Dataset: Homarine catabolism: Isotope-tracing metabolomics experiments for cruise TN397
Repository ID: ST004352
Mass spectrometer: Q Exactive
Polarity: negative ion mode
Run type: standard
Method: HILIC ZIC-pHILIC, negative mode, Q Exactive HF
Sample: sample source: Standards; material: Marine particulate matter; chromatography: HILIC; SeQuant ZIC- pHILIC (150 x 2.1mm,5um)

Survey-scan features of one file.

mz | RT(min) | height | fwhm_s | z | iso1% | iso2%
106.040 | 4.88 | 3.2e7 | 36 | 1 | 5 | -
107.035 | 4.88 | 5.7e6 | 17 | - | - | -
83.024 | 4.88 | 4.8e6 | 58 | 1 | 4 | -
109.040 | 4.88 | 4.2e6 | 57 | - | - | -
91.029 | 4.88 | 3.7e6 | 70 | - | - | -
65.013 | 4.88 | 2.8e6 | 73 | - | - | -
82.040 | 4.88 | 2.7e6 | 43 | 1 | 4 | -
132.056 | 4.88 | 2.7e6 | 43 | - | - | -
92.024 | 4.88 | 2.5e6 | 69 | - | - | -
145.051 | 4.88 | 1.9e6 | 36 | - | - | -
120.056 | 4.88 | 1.9e6 | 42 | 1 | 7 | 5
68.013 | 4.88 | 1.5e6 | 36 | - | - | -
121.051 | 4.88 | 1.5e6 | 33 | 1 | 6 | -
105.045 | 4.88 | 1.5e6 | 34 | - | - | -
133.051 | 4.88 | 1.3e6 | 44 | - | - | -
131.035 | 4.88 | 1.2e6 | 36 | - | - | -
122.035 | 4.88 | 1.0e6 | 33 | - | - | -
124.051 | 4.88 | 1.0e6 | 72 | - | - | -
123.055 | 4.88 | 1.0e6 | 73 | - | - | -
111.055 | 4.88 | 9.5e5 | 50 | - | - | -
147.067 | 4.88 | 9.2e5 | 36 | - | - | -
96.056 | 4.88 | 6.7e5 | 52 | - | - | -
97.040 | 4.88 | 6.3e5 | 58 | - | - | -
162.067 | 4.88 | 5.4e5 | 17 | - | - | -
175.062 | 4.88 | 5.3e5 | 57 | - | - | -
66.009 | 4.89 | 1.1e6 | 35 | - | - | -
283.265 | 4.91 | 5.7e5 | 413 | - | - | -
87.044 | 4.92 | 8.4e5 | 38 | - | - | -
73.028 | 4.97 | 7.1e6 | 30 | - | - | -
87.044 | 5.01 | 8.0e5 | 4 | - | - | -
188.905 | 5.01 | 7.1e5 | 8 | - | - | -
126.904 | 5.03 | 2.8e7 | 10 | - | - | -
76.987 | 5.03 | 1.2e6 | 4 | - | - | -
82.040 | 5.10 | 2.3e6 | 5 | - | - | -
61.987 | 5.12 | 4.7e6 | 15 | - | - | -
87.044 | 5.12 | 8.9e5 | 25 | - | - | -
61.987 | 5.16 | 5.1e6 | 5 | - | - | -
132.056 | 5.19 | 2.3e6 | 13 | - | - | -
105.045 | 5.19 | 1.3e6 | 21 | - | - | -
130.040 | 5.19 | 1.1e6 | 47 | - | - | -
134.035 | 5.19 | 8.7e5 | 36 | - | - | -
157.051 | 5.19 | 8.5e5 | 16 | 1 | 11 | -
171.067 | 5.19 | 7.9e5 | 18 | - | - | -
159.067 | 5.19 | 7.6e5 | 19 | 1 | 11 | -
186.078 | 5.19 | 6.3e5 | 57 | - | - | -
82.040 | 5.21 | 2.8e6 | 5 | - | - | -
81.045 | 5.21 | 1.4e6 | 29 | - | - | -
133.051 | 5.21 | 1.3e6 | 12 | - | - | -
136.051 | 5.21 | 1.2e6 | 49 | - | - | -
163.062 | 5.21 | 1.1e6 | 36 | - | - | -
82.029 | 5.21 | 1.1e6 | 58 | - | - | -
110.035 | 5.21 | 1.0e6 | 58 | - | - | -
148.051 | 5.21 | 9.5e5 | 69 | - | - | -
150.067 | 5.21 | 8.8e5 | 56 | - | - | -
95.024 | 5.21 | 7.5e5 | 44 | - | - | -
82.040 | 5.29 | 2.2e6 | 8 | - | - | -
134.046 | 5.31 | 6.1e6 | 19 | 1 | 6 | -
61.001 | 5.35 | 6.7e5 | 7 | - | - | -
61.987 | 5.42 | 3.6e6 | 6 | - | - | -
102.027 | 5.42 | 9.8e5 | 60 | - | - | -
109.040 | 5.43 | 2.9e6 | 16 | 1 | 7 | -
82.040 | 5.45 | 1.9e6 | 17 | - | - | -
90.009 | 5.45 | 7.8e5 | 13 | - | - | -
91.029 | 5.56 | 1.9e6 | 27 | - | - | -
102.027 | 5.56 | 1.0e6 | 4 | - | - | -
61.001 | 5.60 | 7.5e5 | 20 | - | - | -
135.944 | 5.60 | 5.8e5 | 57 | - | - | -
61.987 | 5.63 | 4.0e6 | 17 | - | - | -
83.024 | 5.66 | 2.0e6 | 10 | - | - | -
109.040 | 5.66 | 1.5e6 | 9 | - | - | -
112.051 | 5.68 | 3.1e6 | 19 | - | - | -
255.233 | 5.75 | 7.6e5 | 445 | - | - | -
83.024 | 5.81 | 2.0e6 | 8 | - | - | -
80.964 | 5.90 | 8.9e5 | 11 | - | - | -
83.024 | 5.98 | 2.8e6 | 5 | - | - | -
61.987 | 5.99 | 3.9e6 | 5 | - | - | -
61.987 | 6.13 | 4.1e6 | 10 | - | - | -
76.987 | 6.15 | 5.5e5 | 7 | - | - | -
109.040 | 6.16 | 2.4e6 | 34 | - | - | -
92.024 | 6.16 | 1.6e6 | 18 | - | - | -
81.045 | 6.21 | 7.9e5 | 76 | - | - | -
122.035 | 6.22 | 5.4e5 | 15 | - | - | -
83.024 | 6.24 | 2.7e6 | 27 | - | - | -
91.029 | 6.24 | 2.3e6 | 20 | - | - | -
145.051 | 6.24 | 1.3e6 | 12 | 1 | 8 | -
131.035 | 6.24 | 9.5e5 | 12 | - | - | -
105.045 | 6.24 | 8.9e5 | 9 | - | - | -
130.040 | 6.24 | 8.5e5 | 12 | - | - | -
118.040 | 6.24 | 7.5e5 | 12 | - | - | -
171.067 | 6.24 | 5.5e5 | 14 | - | - | -
61.987 | 6.27 | 4.4e6 | 7 | - | - | -
80.964 | 6.27 | 1.0e6 | 19 | - | - | -
61.987 | 6.37 | 4.2e6 | 6 | - | - | -
75.008 | 6.39 | 6.6e5 | 303 | - | - | -
80.964 | 6.44 | 9.7e5 | 78 | - | - | -
61.987 | 6.47 | 4.7e6 | 7 | - | - | -
61.001 | 6.48 | 9.6e5 | 25 | - | - | -
90.009 | 6.53 | 5.4e5 | 6 | - | - | -
91.029 | 6.54 | 2.0e6 | 12 | - | - | -
83.024 | 6.60 | 4.2e6 | 4 | - | - | -
82.040 | 6.60 | 2.2e6 | 4 | - | - | -
66.009 | 6.60 | 1.1e6 | 4 | - | - | -
65.997 | 6.60 | 5.8e5 | 12 | - | - | -
134.035 | 6.64 | 7.9e5 | 12 | - | - | -
146.072 | 6.64 | 7.1e5 | 5 | - | - | -
61.995 | 6.65 | 9.8e6 | 1492 | - | - | -
62.996 | 6.67 | 7.6e6 | 1492 | - | - | -
73.028 | 6.73 | 2.3e6 | 51 | - | - | -
101.005 | 6.74 | 7.8e5 | 17 | - | - | -
102.027 | 6.76 | 1.7e7 | 50 | - | - | -
83.013 | 6.77 | 1.3e6 | 48 | - | - | -
100.039 | 6.79 | 1.3e6 | 39 | - | - | -
61.001 | 6.81 | 1.1e6 | 5 | - | - | -
101.042 | 6.81 | 8.3e5 | 17 | - | - | -
101.043 | 6.82 | 7.5e5 | 12 | - | - | -
61.002 | 6.84 | 5.5e5 | 5 | - | - | -
101.023 | 6.85 | 3.7e8 | 50 | - | - | -
90.009 | 6.87 | 5.5e5 | 9 | - | - | -
103.028 | 6.90 | 2.6e6 | 38 | - | - | -
61.996 | 6.93 | 1.0e6 | 217 | - | - | -
61.987 | 6.94 | 4.9e6 | 16 | - | - | -
83.024 | 6.96 | 2.3e6 | 8 | - | - | -
117.018 | 6.96 | 1.1e6 | 83 | - | - | -
82.040 | 6.96 | 9.4e5 | 11 | - | - | -
92.024 | 6.96 | 8.7e5 | 10 | - | - | -
76.987 | 6.96 | 7.0e5 | 5 | - | - | -
66.009 | 6.96 | 6.0e5 | 4 | - | - | -
101.005 | 7.07 | 5.7e5 | 6 | - | - | -
61.001 | 7.24 | 8.0e5 | 17 | - | - | -
107.035 | 7.33 | 2.7e6 | 6 | 1 | 6 | -
91.029 | 7.33 | 1.0e6 | 6 | - | - | -
121.051 | 7.33 | 5.2e5 | 6 | - | - | -
105.045 | 7.48 | 5.5e5 | 30 | - | - | -
244.050 | 7.50 | 5.9e5 | 14 | - | - | -
95.951 | 7.51 | 8.2e5 | 8 | - | - | -
61.987 | 7.53 | 3.5e6 | 8 | - | - | -
182.049 | 7.53 | 1.7e6 | 13 | 1 | 6 | 5
122.975 | 7.53 | 8.2e5 | 14 | - | - | -
61.987 | 7.57 | 3.2e6 | 6 | - | - | -
148.043 | 7.68 | 6.8e5 | 15 | - | - | -
61.987 | 7.71 | 3.4e6 | 6 | - | - | -
80.964 | 7.71 | 1.1e6 | 49 | - | - | -
172.007 | 7.73 | 7.6e6 | 11 | 1 | 6 | 5
91.029 | 7.73 | 1.3e6 | 21 | 1 | 6 | -
132.056 | 7.73 | 1.2e6 | 24 | - | - | -
136.051 | 7.73 | 5.4e5 | 24 | - | - | -
155.009 | 7.76 | 9.3e6 | 14 | - | - | -
111.019 | 7.76 | 8.3e6 | 15 | 1 | 5 | -
130.086 | 7.76 | 1.3e6 | 14 | 1 | 9 | -
103.039 | 7.83 | 7.6e7 | 13 | 1 | 5 | 1
128.034 | 7.83 | 6.1e6 | 15 | 1 | 6 | -
61.987 | 7.83 | 3.5e6 | 6 | - | - | -
85.028 | 7.83 | 2.9e6 | 15 | 1 | 4 | -
146.045 | 8.02 | 2.3e6 | 28 | - | - | -
83.024 | 8.14 | 1.9e6 | 66 | - | - | -
132.056 | 8.19 | 1.1e6 | 9 | - | - | -
121.051 | 8.19 | 5.6e5 | 22 | 1 | 7 | -
109.040 | 8.20 | 1.6e6 | 47 | - | - | -
61.987 | 8.33 | 3.3e6 | 53 | - | - | -
267.074 | 8.33 | 3.3e6 | 15 | 1 | 10 | -
82.040 | 8.33 | 8.9e5 | 58 | - | - | -
76.987 | 8.33 | 7.7e5 | 4 | - | - | -
107.035 | 8.37 | 2.0e6 | 23 | 1 | 4 | -
89.023 | 8.37 | 7.9e5 | 13 | - | - | -
172.957 | 8.45 | 7.1e5 | 26 | - | - | -
116.928 | 8.56 | 5.9e5 | 49 | - | - | -
80.964 | 8.60 | 7.6e5 | 8 | - | - | -
93.045 | 8.64 | 2.9e6 | 14 | 1 | 5 | -
137.035 | 8.65 | 4.6e6 | 14 | 1 | 7 | -
80.916 | 8.67 | 4.0e6 | 12 | - | - | -
78.918 | 8.67 | 3.1e6 | 12 | - | - | -
80.964 | 8.71 | 8.6e5 | 25 | - | - | -
107.035 | 8.80 | 2.6e6 | 6 | 1 | 5 | -
132.056 | 8.80 | 1.5e6 | 5 | - | - | -
145.051 | 8.80 | 8.9e5 | 6 | - | - | -
121.051 | 8.80 | 8.3e5 | 6 | - | - | -
120.056 | 8.80 | 7.7e5 | 6 | - | - | -
131.036 | 8.80 | 6.5e5 | 5 | - | - | -
148.051 | 8.80 | 5.6e5 | 6 | - | - | -
133.051 | 8.80 | 5.3e5 | 7 | - | - | -
146.081 | 8.86 | 5.8e5 | 13 | 1 | 8 | -
116.071 | 8.88 | 8.8e5 | 9 | 1 | 5 | -
61.987 | 8.89 | 2.7e6 | 7 | - | - | -
61.987 | 9.06 | 2.9e6 | 11 | - | - | -
80.964 | 9.11 | 9.9e5 | 18 | - | - | -
103.039 | 9.11 | 9.9e5 | 15 | - | - | -
289.093 | 9.14 | 5.4e5 | 16 | - | - | -
71.013 | 9.15 | 9.2e5 | 7 | - | - | -
233.103 | 9.18 | 1.6e6 | 16 | 1 | 10 | -
107.035 | 9.20 | 2.6e6 | 6 | 1 | 5 | -
132.056 | 9.20 | 1.4e6 | 6 | - | - | -
71.013 | 9.20 | 9.0e5 | 6 | - | - | -
116.047 | 9.20 | 5.3e5 | 13 | - | - | -
133.051 | 9.20 | 5.3e5 | 6 | - | - | -
80.964 | 9.24 | 1.0e6 | 9 | - | - | -
128.071 | 9.27 | 6.6e5 | 11 | 1 | 11 | -
76.969 | 9.29 | 5.6e5 | 364 | - | - | -
172.957 | 9.38 | 1.1e6 | 46 | - | - | -
103.039 | 9.38 | 8.2e5 | 7 | - | - | -
80.964 | 9.38 | 8.1e5 | 20 | - | - | -
